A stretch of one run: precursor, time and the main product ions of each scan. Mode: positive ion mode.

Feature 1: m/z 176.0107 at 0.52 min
strong (>30%): 86.006 95.010 104.016 116.008
medium (5-30%): 76.998 85.959 86.995 97.982 102.948 107.989 125.011 146.007 159.008

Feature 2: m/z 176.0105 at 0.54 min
strong (>30%): 86.003 95.009 104.018
medium (5-30%): 79.021 86.994 96.003 107.002 109.988 116.005 125.012 146.008
weak (<5%): 98.874

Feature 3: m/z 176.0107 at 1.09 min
strong (>30%): 95.010 104.013 116.004
medium (5-30%): 95.999 109.150 116.994 126.010 146.005

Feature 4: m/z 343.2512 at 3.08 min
strong (>30%): 95.085 240.234 325.236
medium (5-30%): 81.069 83.049 85.026 93.068 105.045 107.084 113.059 114.035 115.036 119.063 121.041 135.115 151.110 175.147 178.056 205.120 207.170 211.151 216.183 219.127 233.186 241.232 245.194 265.221 307.224

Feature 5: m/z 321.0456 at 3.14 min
strong (>30%): 233.025 289.017
medium (5-30%): 151.039 187.025 234.029 261.019 290.018 307.027
weak (<5%): 83.000 84.958 95.049 105.031 105.067 110.988 123.043 149.054 152.042 161.064 171.026 214.007 215.010 216.015 217.995 232.019 245.212 262.016 306.992 308.033

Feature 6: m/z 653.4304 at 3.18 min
strong (>30%): 95.085 201.131 219.139 437.338 455.351 473.359
medium (5-30%): 93.070 107.092 109.101 121.102 133.101 161.062 161.133 165.093 171.117 173.131 177.164 189.160 213.156 217.196 221.187 240.170 248.176 251.156 409.358 455.866 456.357 474.381

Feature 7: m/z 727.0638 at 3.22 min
strong (>30%): 375.023
medium (5-30%): 376.026 377.021
weak (<5%): 251.027 295.019 321.021 323.014 355.041 393.035

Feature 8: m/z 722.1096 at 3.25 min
strong (>30%): 247.015 249.032 293.022 321.015 353.044
medium (5-30%): 157.112 186.065 213.055 214.065 229.055 230.052 248.022 250.032 251.012 275.010 278.022 295.025 295.707 320.919 320.973 322.982 323.018 324.010 354.046 355.035 369.184 371.071 383.159

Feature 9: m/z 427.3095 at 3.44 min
strong (>30%): 79.056 81.069 95.085 107.086 109.064 153.089 175.149 177.164 251.201 409.295 410.302
medium (5-30%): 87.083 91.053 95.045 98.102 111.112 113.062 135.125 169.090 187.148 195.170 203.180 233.192 239.201 252.199 373.274 392.289 427.315

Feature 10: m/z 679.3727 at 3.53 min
strong (>30%): 351.178
medium (5-30%): 352.179 369.184
weak (<5%): 167.067 227.069 265.184 333.058 351.132 353.192 359.196 663.129

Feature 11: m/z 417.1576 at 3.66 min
strong (>30%): 195.065 221.078
medium (5-30%): 109.063 137.057 152.047 163.037 178.066 180.041 196.068 198.049 206.055 222.078 249.077 389.160
weak (<5%): 150.031 153.054 167.066 179.061 180.020 195.023 196.017 205.040 221.040 222.028 295.058 320.063 377.059 390.172

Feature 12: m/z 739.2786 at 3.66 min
strong (>30%): 739.280
medium (5-30%): 149.057 229.043 245.103 375.252 382.138 439.133 440.156
weak (<5%): 155.006 213.124 320.094 445.333 661.985

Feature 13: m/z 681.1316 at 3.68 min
strong (>30%): 387.014 529.063 649.096
medium (5-30%): 151.036 244.012 253.052 259.059 275.045 283.009 287.054 303.032 330.017 333.044 359.024 360.021 361.032 373.007 388.028 530.047 543.073 557.051 586.048 589.079 590.080 617.075 621.101 650.110 681.124

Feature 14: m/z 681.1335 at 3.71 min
strong (>30%): 387.020 649.093 650.103 681.128
medium (5-30%): 215.074 259.062 261.047 275.055 287.059 330.018 333.037 361.035 362.038 365.191 366.204 369.258 388.017 529.060 530.061 543.077 545.087 547.068 557.063 585.043 589.068 618.077 621.107 651.104

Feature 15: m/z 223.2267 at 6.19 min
strong (>30%): 149.134 150.137
medium (5-30%): 79.052 91.053 92.055 93.070 95.075 96.093 105.047 107.087 108.088 109.092 119.073 120.065 122.108 123.110 124.119 151.140 164.153 206.200 206.830

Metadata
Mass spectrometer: Maxis II HD Bruker q-TOF
Sample: material: 3-[(E)-prop-1-enyl]pentanedioic acid; run type: standard
Project: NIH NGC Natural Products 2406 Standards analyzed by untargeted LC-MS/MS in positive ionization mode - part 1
